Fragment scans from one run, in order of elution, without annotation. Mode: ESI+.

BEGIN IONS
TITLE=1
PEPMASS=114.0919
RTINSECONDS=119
113.0516 15
113.0982 7
114.0911 100
END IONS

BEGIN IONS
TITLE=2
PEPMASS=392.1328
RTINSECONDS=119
113.0664 20
140.0489 16
151.0484 14
152.0363 17
163.0393 21
165.0553 16
179.0752 17
181.0339 14
217.0440 18
239.0700 17
303.0861 100
304.0863 41
340.2772 18
373.0456 14
END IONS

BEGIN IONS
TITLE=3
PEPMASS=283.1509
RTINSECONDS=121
81.0694 21
107.0460 20
141.1660 25
223.0944 20
224.0973 16
248.0957 16
263.2385 20
263.9045 20
265.1029 19
267.0487 14
267.1789 20
267.2668 18
278.3412 16
283.1494 100
END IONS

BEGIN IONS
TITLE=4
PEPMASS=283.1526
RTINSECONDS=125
97.0898 20
155.1834 17
181.0850 18
183.1005 13
190.0969 18
196.0294 14
199.0636 11
217.0735 14
239.1626 20
245.2152 12
265.0705 16
265.1394 20
267.1041 7
283.1497 100
END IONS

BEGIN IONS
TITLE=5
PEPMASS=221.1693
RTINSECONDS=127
102.0935 19
111.1184 21
123.1203 25
128.1036 27
139.0765 27
160.0765 22
167.0700 67
184.1450 19
199.0806 29
203.0424 19
203.0919 23
203.1233 26
205.0735 22
221.1725 100
END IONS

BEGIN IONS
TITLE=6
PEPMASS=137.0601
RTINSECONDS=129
118.9584 16
137.0592 100
END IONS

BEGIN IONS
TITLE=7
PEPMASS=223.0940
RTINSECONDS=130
85.0990 25
99.0859 27
107.0873 16
109.1006 23
159.0502 15
167.1037 15
177.0559 16
179.1182 14
180.9834 16
187.0997 23
187.1365 19
189.1483 16
205.1078 13
223.0940 100
END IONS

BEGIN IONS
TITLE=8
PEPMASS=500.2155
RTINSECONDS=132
137.0595 100
139.0587 17
157.0872 19
171.0891 17
236.0960 18
253.1402 17
275.0686 22
295.1608 17
299.1412 20
303.1257 52
304.1095 23
312.0863 21
348.0844 25
378.0750 25
END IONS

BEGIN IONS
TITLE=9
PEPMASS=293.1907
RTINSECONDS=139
95.1239 16
99.0442 17
102.0917 81
103.0983 18
123.1167 23
145.0520 22
146.0535 16
193.1389 61
202.1070 62
203.1126 23
225.1098 16
262.1058 15
284.1761 15
293.1920 100
END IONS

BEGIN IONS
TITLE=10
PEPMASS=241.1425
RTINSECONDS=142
111.0515 19
113.0200 20
121.1009 23
125.0956 18
138.0858 17
147.1216 20
165.0913 17
202.1098 20
205.0564 20
223.1320 24
223.1681 18
224.1349 17
225.1113 18
241.1390 100
END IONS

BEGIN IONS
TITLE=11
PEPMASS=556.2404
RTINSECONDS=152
137.0580 27
181.0866 42
189.0907 49
211.1264 36
267.1541 27
269.0770 29
283.1475 33
313.1706 35
323.1520 27
329.1437 31
347.1474 100
349.1588 48
464.1805 34
538.6171 29
END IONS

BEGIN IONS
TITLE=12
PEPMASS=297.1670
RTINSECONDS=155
134.0552 20
137.0615 18
137.1678 19
149.0597 43
173.0929 27
187.0827 18
191.1069 31
203.0722 41
217.1266 23
235.0233 17
245.1160 26
279.0997 18
279.1363 18
297.1658 100
END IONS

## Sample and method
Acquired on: maXis
Method: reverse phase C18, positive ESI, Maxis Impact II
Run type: blank
Study: Lululemon clothes study
